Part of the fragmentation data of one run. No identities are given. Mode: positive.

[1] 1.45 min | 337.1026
m/z,Relative intensity
203.4942,100
261.3790,84

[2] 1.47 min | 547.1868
m/z,Relative intensity
230.1051,11
233.0779,19
283.0095,6
337.0386,15
337.0967,100
338.0548,6
338.1140,21
339.1093,12
339.2228,6
361.1257,12

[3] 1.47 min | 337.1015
m/z,Relative intensity
337.0517,9
337.1049,100

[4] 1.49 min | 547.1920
m/z,Relative intensity
173.0752,5
175.0567,7
233.0305,4
233.0751,12
234.0507,8
286.0519,5
337.0300,9
337.1064,100
338.0596,8
338.1001,48

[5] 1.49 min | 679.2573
m/z,Relative intensity
321.1937,6
337.0971,40
338.0834,9
338.1088,9
339.1141,7
365.0207,6
365.0880,8
365.1366,100
366.1348,14
421.1426,7

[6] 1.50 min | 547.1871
m/z,Relative intensity
220.9852,9
233.0786,32
237.0513,9
289.1145,6
337.0621,21
337.1059,100
338.0953,23
338.1877,3
339.2157,12
418.3133,3

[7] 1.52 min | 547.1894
m/z,Relative intensity
209.0732,5
233.0785,29
234.1315,4
270.8864,6
336.9577,7
337.1041,100
338.1064,25
364.7870,6
365.1336,5
389.1408,5

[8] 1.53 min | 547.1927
m/z,Relative intensity
233.0465,18
234.0786,8
336.9037,8
337.0368,5
337.0989,100
338.0171,7
338.1058,29
339.1043,6
365.0995,5
503.2476,5

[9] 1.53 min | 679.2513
m/z,Relative intensity
179.0862,9
337.0548,16
337.1014,43
338.1027,12
339.0662,12
365.0997,45
365.1357,100
366.0627,10
366.1259,30
677.4427,12

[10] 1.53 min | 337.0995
m/z,Relative intensity
295.1838,2
315.1422,3
331.2066,3
337.1039,100

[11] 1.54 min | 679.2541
m/z,Relative intensity
243.1037,5
337.1011,72
338.0969,7
354.1021,5
365.0025,5
365.0521,9
365.1335,100
366.1004,7
366.1340,26
367.1177,4

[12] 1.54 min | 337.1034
m/z,Relative intensity
83.0211,100
331.1872,57

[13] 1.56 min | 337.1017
m/z,Relative intensity
90.9428,7
223.0770,6
313.0612,3
321.3118,4
335.2021,5
337.0970,100

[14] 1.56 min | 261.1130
m/z,Relative intensity
105.0209,100
161.0944,75

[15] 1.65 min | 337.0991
m/z,Relative intensity
171.0974,2
289.0523,2
313.2051,2
319.0780,2
337.0963,100

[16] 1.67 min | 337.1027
m/z,Relative intensity
272.7273,3
337.0992,100

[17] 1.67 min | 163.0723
m/z,Relative intensity
106.0422,23
163.0742,100

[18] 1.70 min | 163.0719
m/z,Relative intensity
104.9981,19
105.0344,27
163.0740,100

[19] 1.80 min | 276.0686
m/z,Relative intensity
86.0590,16
99.0719,14
228.1755,4
231.0974,8
258.0627,15
274.1232,9
274.1871,17
276.0658,100

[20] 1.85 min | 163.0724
m/z,Relative intensity
105.1153,8
163.0737,100

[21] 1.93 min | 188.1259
m/z,Relative intensity
93.0710,8
97.0908,12
99.0751,9
115.0968,15
115.1136,10
128.1072,8
129.1069,9
143.1321,8
172.1005,9
188.1246,100

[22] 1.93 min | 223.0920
m/z,Relative intensity
134.0925,50
165.1178,100

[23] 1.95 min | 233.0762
m/z,Relative intensity
163.0679,9
233.0752,100

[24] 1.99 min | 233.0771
m/z,Relative intensity
91.0424,79
105.0357,84
174.1454,100
179.1092,68
199.0972,78

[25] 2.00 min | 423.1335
m/z,Relative intensity
151.0191,11
165.0566,16
186.1850,14
225.1089,11
235.0446,9
239.0848,8
244.1327,11
291.0269,15
291.0851,100
292.0928,35

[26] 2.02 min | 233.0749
m/z,Relative intensity
79.0525,6
94.0404,7
179.0647,7
186.1071,10
196.1277,7
216.1625,18
233.0766,100

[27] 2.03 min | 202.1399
m/z,Relative intensity
102.0572,100
125.0877,42
144.1357,62
156.0985,73
156.1246,38
156.1460,72
183.1014,71
184.1291,59
185.1074,71
186.1471,82

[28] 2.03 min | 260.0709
m/z,Relative intensity
118.0515,27
146.0459,100
170.1193,23
174.0312,20
196.0962,27
214.1306,61
229.1304,24
244.1126,7
244.2932,7

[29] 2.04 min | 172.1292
m/z,Relative intensity
137.0829,8
172.1309,100

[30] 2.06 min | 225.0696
m/z,Relative intensity
143.1063,100
184.9752,58

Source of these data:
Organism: Homo sapiens
Acquired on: maXis
Sample: method: reverse phase C18, positive ESI, maXis II; extract: 80% methanol; treatment: decomposition of donor body outdoors; material: skin swab; clinical group: deceased
Study: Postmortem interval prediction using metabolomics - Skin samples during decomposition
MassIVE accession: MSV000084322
